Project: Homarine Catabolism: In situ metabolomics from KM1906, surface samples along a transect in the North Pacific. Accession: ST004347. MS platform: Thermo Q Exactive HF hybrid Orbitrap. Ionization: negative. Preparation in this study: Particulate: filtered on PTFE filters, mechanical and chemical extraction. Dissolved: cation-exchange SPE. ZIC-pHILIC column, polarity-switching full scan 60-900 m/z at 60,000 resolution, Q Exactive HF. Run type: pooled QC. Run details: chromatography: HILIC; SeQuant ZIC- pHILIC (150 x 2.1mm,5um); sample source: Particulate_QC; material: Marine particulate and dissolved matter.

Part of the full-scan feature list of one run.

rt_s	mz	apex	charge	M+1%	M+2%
645	327.486	2.1e5	-	-	-
645	488.493	1.5e5	-	-	-
645	491.488	1.2e5	-	-	-
645	438.484	1.1e5	-	-	-
645	516.658	1.1e5	-	-	-
645	661.329	1.0e5	-	-	-
645	487.494	9.5e4	-	-	-
645	513.995	9.3e4	-	-	-
645	352.989	8.4e4	-	-	-
645	479.991	6.7e4	-	-	-
645	444.656	6.6e4	-	-	-
645	480.657	6.4e4	-	-	-
645	675.668	6.0e4	-	-	-
645	500.988	5.9e4	-	-	-
645	819.671	5.5e4	-	-	-
645	696.332	5.5e4	-	-	-
645	695.666	5.4e4	-	-	-
645	873.341	5.2e4	-	-	-
646	408.987	1.6e5	-	-	-
646	659.332	1.3e5	-	-	-
646	302.981	1.3e5	-	-	-
646	252.973	9.5e4	-	-	-
646	274.482	6.4e4	-	-	-
646	277.478	5.2e4	-	-	-
647	492.487	8.2e4	1	50	-
647	466.983	7.9e4	-	-	-
647	623.330	7.6e4	-	-	-
648	330.481	3.6e5	-	-	-
648	837.340	3.5e5	1	20	-
648	108.919	3.3e5	-	-	-
648	409.986	3.2e5	-	-	-
648	106.922	3.2e5	-	-	-
648	250.976	3.1e5	-	-	-
648	515.993	2.4e5	1	52	-
648	407.989	2.2e5	-	-	-
648	693.336	2.2e5	-	-	-
648	460.993	2.0e5	-	-	-
648	835.343	2.0e5	1	23	-
648	199.970	1.9e5	-	-	-
648	305.977	1.8e5	-	-	-
